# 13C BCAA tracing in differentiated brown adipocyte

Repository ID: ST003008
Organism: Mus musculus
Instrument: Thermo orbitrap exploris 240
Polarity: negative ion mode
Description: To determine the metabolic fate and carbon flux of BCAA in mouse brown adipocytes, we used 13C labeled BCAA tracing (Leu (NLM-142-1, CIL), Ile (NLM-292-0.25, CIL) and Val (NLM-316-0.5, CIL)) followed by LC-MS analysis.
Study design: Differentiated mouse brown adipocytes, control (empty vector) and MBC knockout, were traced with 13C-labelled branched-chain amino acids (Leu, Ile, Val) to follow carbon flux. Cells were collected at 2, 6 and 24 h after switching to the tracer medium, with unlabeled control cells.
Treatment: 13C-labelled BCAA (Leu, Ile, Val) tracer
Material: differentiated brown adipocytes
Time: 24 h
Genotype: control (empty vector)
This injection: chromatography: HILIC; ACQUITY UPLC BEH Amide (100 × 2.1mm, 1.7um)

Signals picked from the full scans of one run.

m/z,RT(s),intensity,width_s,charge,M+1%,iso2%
201.0712,18,1.2e5,6,-,-,-
116.9286,32,9.0e5,1,-,-,-
114.9363,32,5.5e5,1,-,-,-
213.0558,32,1.6e5,1,-,-,-
125.9004,32,9.0e4,1,-,-,-
348.2208,32,1.0e6,1,1,15,-
132.8679,32,6.5e5,1,-,-,-
353.1998,32,5.9e5,1,1,17,-
187.0070,32,5.1e5,1,-,-,-
279.1636,32,4.3e5,1,-,-,-
293.1799,32,3.6e5,1,-,-,-
309.1746,32,3.5e5,1,-,-,-
172.9913,32,3.2e5,1,-,-,-
195.0697,32,2.7e5,2,-,-,-
421.2265,32,2.3e5,2,-,-,-
314.9389,32,2.1e5,2,-,-,-
425.2576,32,1.8e5,1,-,-,-
305.0821,32,1.5e5,1,-,-,-
351.2203,33,1.2e6,2,1,19,41
227.9973,33,9.6e5,2,-,-,-
379.2517,33,9.3e5,3,1,19,8
397.2262,33,9.1e5,2,1,19,-
333.1531,33,5.6e5,3,1,21,-
465.2890,33,4.8e5,2,1,31,-
181.0540,33,4.2e5,2,-,-,-
209.0853,33,4.1e5,1,-,-,-
365.2670,33,3.4e5,4,-,-,-
424.1772,33,3.3e5,2,-,-,-
411.2417,33,2.6e5,1,-,-,-
226.0180,33,2.6e5,3,-,-,-
465.3042,33,2.6e5,3,1,27,-
459.2938,33,2.4e5,1,-,-,-
208.9405,33,2.3e5,2,-,-,-
316.9362,33,2.1e5,2,-,-,-
469.2841,33,1.9e5,1,-,-,-
160.9566,33,1.8e5,2,-,-,-
269.2486,33,1.7e5,3,-,-,-
367.2157,33,1.3e5,1,-,-,-
495.1396,33,1.2e5,3,-,-,-
162.9537,33,1.1e5,2,-,-,-
